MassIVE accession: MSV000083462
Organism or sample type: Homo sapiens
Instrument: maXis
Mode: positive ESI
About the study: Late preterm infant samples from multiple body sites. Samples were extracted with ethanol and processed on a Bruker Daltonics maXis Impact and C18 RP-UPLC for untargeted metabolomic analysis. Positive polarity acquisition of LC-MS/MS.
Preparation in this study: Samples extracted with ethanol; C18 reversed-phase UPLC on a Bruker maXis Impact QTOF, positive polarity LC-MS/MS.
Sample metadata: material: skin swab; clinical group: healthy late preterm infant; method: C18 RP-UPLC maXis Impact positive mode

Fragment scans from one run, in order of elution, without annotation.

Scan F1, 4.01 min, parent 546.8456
233.0810 14
337.1084 100
338.1117 18

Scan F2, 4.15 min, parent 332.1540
105.0338 25
149.0615 100
150.0641 10

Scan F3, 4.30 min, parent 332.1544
105.0334 24
149.0610 100
150.0640 11
209.1204 5

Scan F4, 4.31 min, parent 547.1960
233.0816 16
335.1856 7
337.1088 100
338.1117 18
339.1164 4

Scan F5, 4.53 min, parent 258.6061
95.0495 5
105.0341 100
106.0381 10
160.9931 7
163.0766 42
164.0802 6
179.0042 15
197.0148 30
215.0255 43

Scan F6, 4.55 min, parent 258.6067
95.0492 4
105.0339 100
106.0370 10
160.9926 6
163.0772 35
164.0819 6
179.0032 13
197.0142 22
215.0253 28

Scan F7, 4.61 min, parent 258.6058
105.0340 100
106.0375 10
160.9913 13
163.0769 40
164.0805 7
179.0037 31
191.0611 6
197.0146 52
198.0194 4
215.0250 95
216.0286 6
233.0347 5

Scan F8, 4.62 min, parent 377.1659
105.0341 22
145.0690 7
160.9925 6
179.0039 18
191.0612 11
197.0145 36
197.0847 15
206.0906 12
209.0717 11
215.0248 52
233.0340 7
258.1042 100
277.0765 9
295.0890 40
296.0941 6
313.1002 22

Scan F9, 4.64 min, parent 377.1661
105.0351 26
145.0714 9
149.0627 8
154.0758 5
160.9918 5
163.0765 5
166.0590 9
179.0040 15
191.0611 9
197.0162 46
197.0861 12
206.0904 15
209.0680 17
215.0262 82
216.0232 5
233.0331 7
255.0522 5
258.1048 100
259.1055 13
277.0739 10
295.0904 48
296.0883 7
313.0970 22
375.1831 8

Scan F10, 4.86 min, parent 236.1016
56.9643 8
105.0342 66
106.0386 17
123.0414 8
125.0980 8
149.0118 14
153.0248 27
163.0767 25
165.0224 9
171.0342 49
175.0322 8
181.0546 10
183.0326 12
189.0454 87
190.0521 8
193.0418 13
201.0445 15
207.0566 35
209.0524 29
215.0637 13
217.0796 12
227.0620 100
228.0679 8

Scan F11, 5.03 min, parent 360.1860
95.0850 5
105.0338 70
137.0963 6
149.0227 5
149.0593 25
150.0627 5
163.0774 100
164.0800 7

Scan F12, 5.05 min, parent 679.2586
337.1091 46
338.1123 11
351.2193 6
353.2301 6
365.1395 100
366.1441 20
387.2063 5

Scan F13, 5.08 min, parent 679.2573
337.1078 53
338.1116 8
365.1397 100
366.1432 23

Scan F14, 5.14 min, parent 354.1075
105.0353 33
149.0620 49
197.0160 31
215.0253 57
247.0927 40
335.1906 42
354.1090 100

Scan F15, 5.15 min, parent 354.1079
149.0619 92
354.1109 100

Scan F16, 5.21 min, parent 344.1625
105.0332 100
119.0866 6
121.0281 7
149.0602 27
155.1089 7
163.0773 77
164.0802 5
165.0540 19
183.1788 6
197.0217 7
209.0643 6
215.0224 13
240.2347 69
241.2384 15

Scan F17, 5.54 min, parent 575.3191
123.0804 5
125.0954 9
153.0911 5
171.1022 5
189.1146 8
213.1139 4
227.1295 21
245.1390 7
261.1122 62
262.1148 12
337.0633 6
337.1079 100
338.1118 20
365.1396 32
366.1439 9
369.2305 4
385.1928 4
413.2223 6
555.3284 4
573.2859 4
573.3598 8
575.3240 18

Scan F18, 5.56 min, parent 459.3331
105.0351 7
145.1040 4
149.0605 8
163.0755 4
280.2639 5
457.2656 8
457.3150 12
459.3336 100

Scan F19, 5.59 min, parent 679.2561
337.1089 63
338.1120 12
365.1392 100
366.1430 25
367.1449 5
385.1924 5

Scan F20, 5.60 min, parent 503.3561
105.0321 5
151.0815 5
233.0779 7
259.0912 5
261.1100 5
262.1138 6
333.1717 5
501.2518 15
501.2877 13
501.3356 15
503.3599 100

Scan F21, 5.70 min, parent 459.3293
457.2601 8
457.3138 22
459.3313 100

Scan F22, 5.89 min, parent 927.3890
227.1267 1
305.1918 2
365.2063 2
366.2047 1
425.2292 3
426.2427 1
437.1996 2
611.3193 1
613.2927 2
614.3048 1
627.2819 2
642.2838 1
687.3046 2
747.3130 4
748.3203 2
807.3463 9
808.3524 3
809.3505 2
867.3664 21
868.3702 10
869.3741 4
925.4913 1
927.3893 100

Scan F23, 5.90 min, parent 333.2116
105.0335 29
149.0610 100
150.0643 12

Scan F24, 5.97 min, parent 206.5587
95.0481 26
105.0358 100
106.0385 7
117.0030 10
150.9847 28
160.9888 18
179.0018 54
180.0082 7
197.0126 94

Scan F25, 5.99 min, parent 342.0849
95.0490 6
105.0335 100
106.0367 5
149.0603 78
150.0627 8
150.9852 22
163.0741 5
168.9961 10
176.9997 5
194.9753 5
195.0117 12
212.9860 17
220.9918 5
230.9974 8
239.0024 25
265.0132 8
283.0287 25

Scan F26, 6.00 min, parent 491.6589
105.0333 30
149.0605 55
150.0636 6
197.0140 6
215.0245 9
267.0565 6
285.0670 8
334.0988 100
335.1013 12
371.0835 12
389.0938 8
475.1099 29
476.1134 8

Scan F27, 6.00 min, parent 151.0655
77.0382 19
95.0490 30
105.0353 100
106.0384 16
149.0606 19

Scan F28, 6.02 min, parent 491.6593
105.0336 33
149.0605 59
150.0639 6
197.0140 7
215.0243 11
267.0558 7
285.0671 9
334.0990 100
335.1017 12
371.0833 13
389.0941 9
475.1101 29
476.1143 8

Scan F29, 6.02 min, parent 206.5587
77.0375 15
95.0501 18
105.0351 100
106.0375 18
117.0009 7
149.0983 8
150.9839 21
160.9908 19
168.9962 8
179.0030 56
183.9981 9
197.0136 96

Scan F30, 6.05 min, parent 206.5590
56.9677 8
95.0504 15
105.0342 81
106.0469 10
117.0021 8
150.9870 12
160.9936 22
168.9954 12
179.0042 50
197.0129 100
198.0214 11
